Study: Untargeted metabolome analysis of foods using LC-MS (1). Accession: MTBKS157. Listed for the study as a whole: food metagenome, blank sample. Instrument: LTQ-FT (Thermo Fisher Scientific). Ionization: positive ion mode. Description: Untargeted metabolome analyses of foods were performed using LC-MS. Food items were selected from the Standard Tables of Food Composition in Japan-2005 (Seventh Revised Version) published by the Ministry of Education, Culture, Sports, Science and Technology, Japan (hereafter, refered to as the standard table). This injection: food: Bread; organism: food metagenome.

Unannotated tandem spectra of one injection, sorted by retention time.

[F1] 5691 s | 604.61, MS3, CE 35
- above 10% of base peak: 175.3308, 178.2183, 191.8542, 245.2551, 255.2997, 263.0476, 265.2547, 276.2825, 301.5709, 319.2058, 321.4460, 341.6891, 342.4384, 568.3835

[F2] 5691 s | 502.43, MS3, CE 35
- above 10% of base peak: 443.3661
- below 10%: 280.4103, 335.1927

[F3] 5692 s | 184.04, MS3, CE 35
- above 10% of base peak: 85.9839, 125.0397, 147.2563
- below 10%: 166.4359

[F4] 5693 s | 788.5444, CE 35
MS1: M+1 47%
- above 10% of base peak: 603.5261, 604.6039

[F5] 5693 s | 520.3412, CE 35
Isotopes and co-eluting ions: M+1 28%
- above 10% of base peak: 184.0113, 385.3890, 502.4293
- below 10%: 275.1105

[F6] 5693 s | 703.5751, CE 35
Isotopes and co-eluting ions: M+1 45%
- above 10% of base peak: 270.9852, 273.0412, 349.7003, 564.7084, 659.2244, 686.5589, 687.4761

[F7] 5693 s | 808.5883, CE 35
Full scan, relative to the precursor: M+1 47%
- above 10% of base peak: 262.1343, 331.4113, 467.4882, 496.7020, 525.3572, 530.3015, 544.7689, 606.4887, 667.6331, 721.8057, 748.4529, 762.6342, 790.0895, 791.0505

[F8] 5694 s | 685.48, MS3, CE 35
- above 10% of base peak: 264.0151, 502.0831, 503.0326, 626.4467
- below 10%: 516.8016

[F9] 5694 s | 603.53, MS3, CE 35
- above 10% of base peak: 222.7697, 265.3788, 321.5116, 335.4304, 591.9201

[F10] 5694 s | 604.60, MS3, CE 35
- above 10% of base peak: 177.1859, 206.4707, 245.6291, 247.1029, 262.2192, 265.3643, 266.3274, 273.4206, 319.4074, 320.3076, 326.6250, 342.4965, 530.3538, 547.2848

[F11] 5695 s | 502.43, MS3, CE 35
- above 10% of base peak: 443.3765
- below 10%: 163.0747, 280.1473, 319.1215

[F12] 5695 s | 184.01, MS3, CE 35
- above 10% of base peak: 85.9611, 166.0777

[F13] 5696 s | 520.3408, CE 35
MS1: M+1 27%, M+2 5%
- above 10% of base peak: 184.0575, 502.5112
- below 10%: 275.1775, 385.3145

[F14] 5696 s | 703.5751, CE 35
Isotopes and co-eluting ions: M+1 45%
- above 10% of base peak: 353.4290, 563.5217, 564.6475, 686.5630, 687.3802
- below 10%: 227.8648, 294.2438, 479.4937, 481.7278, 560.9238, 617.9034, 660.9344, 669.7215, 688.1435

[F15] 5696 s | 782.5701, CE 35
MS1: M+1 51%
- above 10% of base peak: 264.0054, 465.4948, 478.3890, 500.2158, 501.4551, 522.1067, 526.3807, 527.3698, 600.5397, 766.2442

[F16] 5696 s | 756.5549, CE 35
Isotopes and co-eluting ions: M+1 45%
- above 10% of base peak: 222.9093, 407.3605, 500.5295, 504.2639, 518.4830, 614.8439, 615.6111, 623.6016, 632.5500, 651.1060, 676.8381, 689.5506, 703.3967, 738.7274

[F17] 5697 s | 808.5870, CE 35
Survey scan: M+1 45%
- above 10% of base peak: 384.4531, 432.2543, 436.4148, 439.3537, 463.5176, 479.6622, 529.5550, 544.2617, 612.3325, 716.4815, 748.3394, 790.1782, 790.7887, 792.0888

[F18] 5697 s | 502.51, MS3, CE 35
- above 10% of base peak: 443.3633
- below 10%: 280.4242

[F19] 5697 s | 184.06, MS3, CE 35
- above 10% of base peak: 85.9288, 125.0511

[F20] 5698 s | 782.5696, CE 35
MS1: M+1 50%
- above 10% of base peak: 261.8477, 312.1750, 502.7386, 504.5154, 527.3945, 544.3289, 593.5090, 642.3401, 694.0419, 714.1380, 723.4417, 737.2744, 747.3952, 765.5086

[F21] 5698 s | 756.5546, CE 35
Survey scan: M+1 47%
- above 10% of base peak: 426.4318, 496.2574, 500.7629, 518.2354, 560.7922, 571.5467, 615.4273, 685.0074, 689.4881, 697.1514, 699.4666, 712.9794, 723.9290, 738.1727

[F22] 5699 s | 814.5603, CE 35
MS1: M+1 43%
- above 10% of base peak: 629.6103
- below 10%: 716.4028, 750.7303, 755.8810, 796.7178

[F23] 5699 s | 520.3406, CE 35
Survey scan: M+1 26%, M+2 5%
- above 10% of base peak: 184.0668, 502.4120, 503.4344
- below 10%: 184.9602

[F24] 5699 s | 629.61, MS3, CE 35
- above 10% of base peak: 187.1610, 189.1753, 191.3158, 195.2166, 225.0176, 233.4442, 249.1700, 303.1093, 329.2571, 343.5267, 345.3904, 347.2950, 363.4269, 555.5549

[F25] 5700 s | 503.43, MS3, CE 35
- above 10% of base peak: 443.3350, 444.3486
- below 10%: 166.2416, 237.2272, 264.3067, 265.4327, 280.3692

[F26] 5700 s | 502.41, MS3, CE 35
- above 10% of base peak: 443.3320, 444.2810
- below 10%: 162.7378, 261.1895, 264.3564, 280.1973, 308.2831, 491.0510

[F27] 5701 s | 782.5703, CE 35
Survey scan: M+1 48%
- above 10% of base peak: 459.8391, 497.1019, 500.4112, 502.5397, 503.4745, 520.4116, 599.6057, 602.5687, 629.3046, 692.7659, 695.6034, 725.1940, 747.1605, 765.3949

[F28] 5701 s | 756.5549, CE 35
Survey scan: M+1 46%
- above 10% of base peak: 253.2430, 353.2695, 406.6580, 447.4694, 465.0505, 476.6572, 496.2800, 497.6663, 502.7401, 575.3966, 614.4623, 615.4753, 656.7897, 738.6038

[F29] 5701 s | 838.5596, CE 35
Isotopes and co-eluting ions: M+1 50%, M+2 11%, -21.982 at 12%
- above 10% of base peak: 653.5543
- below 10%: 820.2050

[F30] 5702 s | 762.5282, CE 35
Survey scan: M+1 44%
- above 10% of base peak: 577.5493

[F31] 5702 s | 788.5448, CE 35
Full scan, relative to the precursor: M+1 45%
- above 10% of base peak: 603.6423, 604.5013, 605.6360
- below 10%: 771.2676

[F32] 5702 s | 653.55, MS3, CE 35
- above 10% of base peak: 199.1523, 227.4844, 249.4620, 254.0069, 339.4442, 341.2322, 369.3969, 385.1633, 435.8902, 597.4288
- below 10%: 185.1419

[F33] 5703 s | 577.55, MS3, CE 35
- above 10% of base peak: 265.3582

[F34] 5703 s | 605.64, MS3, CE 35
- above 10% of base peak: 235.4014, 250.0753, 267.3705, 323.1844

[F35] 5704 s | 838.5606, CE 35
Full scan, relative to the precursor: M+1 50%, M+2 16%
- above 10% of base peak: 653.5203
- below 10%: 341.7806, 655.5038

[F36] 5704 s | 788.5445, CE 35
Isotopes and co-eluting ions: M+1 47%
- above 10% of base peak: 604.4759, 605.5409
- below 10%: 603.5827, 692.6863, 773.1678

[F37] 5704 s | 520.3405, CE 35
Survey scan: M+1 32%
- above 10% of base peak: 183.9525, 502.4048, 503.4185
- below 10%: 386.3004

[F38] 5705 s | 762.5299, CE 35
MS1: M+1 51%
- above 10% of base peak: 577.5392
- below 10%: 595.5528, 621.2151, 661.4529, 744.2328, 745.2650

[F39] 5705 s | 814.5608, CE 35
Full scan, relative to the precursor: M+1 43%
- above 10% of base peak: 629.6199, 796.5094
- below 10%: 259.1342, 508.2380, 729.2823

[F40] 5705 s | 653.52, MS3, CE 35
- above 10% of base peak: 197.0408, 231.1839, 262.6735, 309.2410, 315.1387, 341.6360, 369.0856, 545.3895, 597.5521

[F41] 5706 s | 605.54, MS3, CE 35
- above 10% of base peak: 249.4978, 263.1418, 263.8361, 265.3292, 266.0032, 267.2661, 340.4605

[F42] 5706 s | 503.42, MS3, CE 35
- above 10% of base peak: 280.2001, 443.1440, 444.3699
- below 10%: 191.3185, 281.4666, 319.0296

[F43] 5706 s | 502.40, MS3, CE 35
- above 10% of base peak: 264.0928, 280.5257, 307.3676, 320.2273, 443.3451, 444.3109
- below 10%: 474.8185

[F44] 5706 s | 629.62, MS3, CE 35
- above 10% of base peak: 182.7684, 243.1960, 291.1603, 341.5351, 349.5361, 363.2355, 495.4977, 555.5172, 611.7372
- below 10%: 474.1426

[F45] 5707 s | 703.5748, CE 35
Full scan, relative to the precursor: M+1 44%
- above 10% of base peak: 563.4639, 685.5337, 686.6253
- below 10%: 450.4791, 585.4324, 627.4630, 687.7850

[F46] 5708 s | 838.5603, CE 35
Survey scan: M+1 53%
- above 10% of base peak: 653.6466
- below 10%: 527.6719, 652.2803

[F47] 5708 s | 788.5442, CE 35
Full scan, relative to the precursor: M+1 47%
- above 10% of base peak: 603.5099, 604.7655, 605.6707

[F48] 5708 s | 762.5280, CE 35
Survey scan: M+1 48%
- above 10% of base peak: 577.5004

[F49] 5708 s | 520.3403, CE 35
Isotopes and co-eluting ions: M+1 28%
- above 10% of base peak: 184.0356, 502.4357, 503.4361
- below 10%: 185.1242

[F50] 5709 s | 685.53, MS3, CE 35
- above 10% of base peak: 455.6334, 502.7383, 626.2932

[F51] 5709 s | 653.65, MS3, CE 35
- above 10% of base peak: 185.0239, 189.1830, 201.1557, 210.2796, 225.2591, 227.2587, 243.3387, 259.2704, 269.3610, 272.9393, 295.0087, 341.2172, 369.4432, 373.4188

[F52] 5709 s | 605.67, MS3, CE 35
- above 10% of base peak: 179.3404, 245.1755, 246.2614, 248.3865, 263.1028, 264.2265, 265.3214, 268.2104, 269.2284, 302.2646, 321.5218, 343.2512, 495.7173

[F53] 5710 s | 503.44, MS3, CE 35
- above 10% of base peak: 280.2654, 443.3408, 444.3622
- below 10%: 163.0358, 256.1641, 264.3594, 308.1885

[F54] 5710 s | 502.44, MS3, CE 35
- above 10% of base peak: 443.2385, 444.2698
- below 10%: 280.3054

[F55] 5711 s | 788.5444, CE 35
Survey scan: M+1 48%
- above 10% of base peak: 603.5090

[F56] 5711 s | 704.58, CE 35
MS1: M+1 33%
- above 10% of base peak: 685.5403, 686.6515
- below 10%: 391.2742, 447.4463, 562.8234, 563.5798, 626.5284

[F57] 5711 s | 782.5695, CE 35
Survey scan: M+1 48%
- above 10% of base peak: 262.1096, 401.3419, 478.5394, 483.5413, 496.5869, 500.7123, 517.8212, 523.3255, 526.2257, 684.1675, 714.2062, 737.7333
- below 10%: 359.3861, 602.3829

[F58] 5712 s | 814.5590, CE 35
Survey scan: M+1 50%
- above 10% of base peak: 629.0402, 629.6675
- below 10%: 796.4114

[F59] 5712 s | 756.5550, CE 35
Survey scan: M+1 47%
- above 10% of base peak: 404.4689, 412.8084, 426.2552, 430.9932, 432.7316, 468.2885, 470.4930, 497.1354, 497.7504, 501.2741, 631.3347, 667.7090, 710.9045, 726.1485

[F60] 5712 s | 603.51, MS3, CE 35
- above 10% of base peak: 189.1348, 245.2030, 247.2919, 263.2182, 265.3624, 267.2950, 279.2604, 301.1270, 319.5359, 321.2648, 325.5285, 341.3889, 389.8701, 529.8375

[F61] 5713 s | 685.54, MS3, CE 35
- above 10% of base peak: 482.4712, 502.5354, 516.1997, 611.5375, 626.4104

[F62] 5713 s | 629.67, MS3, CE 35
- above 10% of base peak: 197.2176, 225.3494, 289.3463, 298.6990, 307.5151, 327.5170, 341.1545, 342.3563, 345.4686, 419.6229, 428.9123, 454.3041, 550.3737, 557.5554

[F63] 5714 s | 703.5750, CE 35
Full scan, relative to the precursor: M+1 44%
- above 10% of base peak: 685.4842
- below 10%: 389.3834, 447.5495, 561.4482, 585.0186, 639.2365

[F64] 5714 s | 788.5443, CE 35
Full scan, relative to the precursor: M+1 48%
- above 10% of base peak: 603.4970

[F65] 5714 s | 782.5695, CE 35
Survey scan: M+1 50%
- above 10% of base peak: 262.2089, 263.0917, 478.5448, 498.5494, 504.5912, 526.4604, 532.6135, 629.0829, 675.5836, 733.5229, 763.4785

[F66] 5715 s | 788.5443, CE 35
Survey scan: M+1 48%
- above 10% of base peak: 603.4948, 604.6015
- below 10%: 771.3569

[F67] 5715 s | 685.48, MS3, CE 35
- above 10% of base peak: 502.5973, 626.6054, 666.3902
- below 10%: 300.0172, 516.3197, 625.8771

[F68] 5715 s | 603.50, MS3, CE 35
- above 10% of base peak: 247.3057, 263.3222, 265.2727, 283.1259, 319.3839, 339.4984, 341.3641, 511.7072, 529.6568
- below 10%: 207.1255, 209.4797, 267.0673, 301.5195, 321.6551

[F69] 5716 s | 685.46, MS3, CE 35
- above 10% of base peak: 408.2592, 502.8903, 626.2375, 668.4267

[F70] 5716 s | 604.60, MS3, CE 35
- above 10% of base peak: 175.1712, 184.2769, 186.2553, 227.2696, 247.9636, 263.1470, 265.3755, 266.1334, 319.6191, 338.0956, 484.5657, 512.4991, 530.5120
- below 10%: 302.4970

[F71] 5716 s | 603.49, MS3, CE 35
- above 10% of base peak: 191.3090, 203.1388, 247.2990, 249.4498, 263.1565, 265.3174, 319.3115, 321.1745, 529.3529
- below 10%: 283.3549, 339.3358

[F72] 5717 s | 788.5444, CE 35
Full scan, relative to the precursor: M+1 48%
- above 10% of base peak: 603.4963

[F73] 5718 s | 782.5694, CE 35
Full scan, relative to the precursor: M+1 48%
- above 10% of base peak: 242.7791, 245.0358, 262.1404, 263.2660, 381.8321, 460.5303, 478.3701, 496.6031, 526.4769, 640.7000, 656.8536, 729.8865, 750.8000, 764.6197

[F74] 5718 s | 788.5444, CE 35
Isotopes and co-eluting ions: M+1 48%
- above 10% of base peak: 603.5539, 604.6115

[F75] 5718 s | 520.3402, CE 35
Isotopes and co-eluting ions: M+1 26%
- above 10% of base peak: 184.0053, 502.4044

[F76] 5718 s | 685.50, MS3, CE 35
- above 10% of base peak: 379.0021, 499.0300, 502.6754, 626.4210
- below 10%: 516.7219

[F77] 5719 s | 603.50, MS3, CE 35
- above 10% of base peak: 175.0891, 189.2158, 191.1064, 247.0532, 249.1811, 263.2537, 265.3171, 291.1593, 319.5739, 321.1511, 343.3279, 403.5920, 529.5003, 547.6823

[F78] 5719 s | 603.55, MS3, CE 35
- above 10% of base peak: 187.0518, 190.8669, 197.1147, 217.4005, 227.3903, 263.3751, 265.2599, 267.4819, 285.2427, 319.2500, 341.3167, 482.6160, 527.8903

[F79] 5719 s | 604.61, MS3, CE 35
- above 10% of base peak: 245.3127, 246.3679, 248.3705, 249.7558, 263.3195, 265.1931, 268.2560, 303.2744, 319.5310, 320.5396, 322.4510, 342.2777, 530.1563, 588.8001

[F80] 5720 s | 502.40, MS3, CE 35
- above 10% of base peak: 443.4023
- below 10%: 280.3445

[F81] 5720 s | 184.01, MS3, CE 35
- above 10% of base peak: 86.0007, 124.8271
- below 10%: 60.0372, 104.0946, 165.9767

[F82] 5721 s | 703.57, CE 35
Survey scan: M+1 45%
- above 10% of base peak: 685.4886
- below 10%: 389.2558

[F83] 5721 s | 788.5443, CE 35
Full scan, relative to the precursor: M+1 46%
- above 10% of base peak: 603.5359, 604.6108

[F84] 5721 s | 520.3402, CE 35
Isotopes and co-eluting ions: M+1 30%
- above 10% of base peak: 184.0618, 502.4021

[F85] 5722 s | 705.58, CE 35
- above 10% of base peak: 563.3063, 564.4075, 627.4304, 686.5417, 687.5697
- below 10%: 296.1572, 350.9180, 435.3586, 463.0261, 491.3232, 547.4349, 549.1096, 628.5022, 688.4191

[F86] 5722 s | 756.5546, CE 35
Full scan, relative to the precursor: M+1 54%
- above 10% of base peak: 321.2535, 354.2272, 361.1198, 473.7720, 497.7076, 529.3162, 544.0103, 616.7400, 667.1716, 672.6394, 683.4611, 701.4155, 708.1820, 740.0515

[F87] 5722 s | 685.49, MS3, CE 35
- above 10% of base peak: 502.7034, 626.5127, 657.7703

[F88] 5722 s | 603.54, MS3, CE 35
- above 10% of base peak: 193.1639, 263.2635, 265.0904, 267.0490, 319.4254, 341.6573, 437.2147, 547.5790, 560.3137

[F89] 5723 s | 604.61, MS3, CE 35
- above 10% of base peak: 181.7394, 229.8004, 243.1219, 248.0270, 262.9391, 264.5472, 265.5696, 266.6947, 319.1068, 342.4830, 529.5043, 530.6049, 532.1922, 589.1700

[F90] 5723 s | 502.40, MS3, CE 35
- above 10% of base peak: 443.3628
- below 10%: 162.8848

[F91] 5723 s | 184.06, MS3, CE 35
- above 10% of base peak: 86.0942, 125.0035
- below 10%: 59.9471
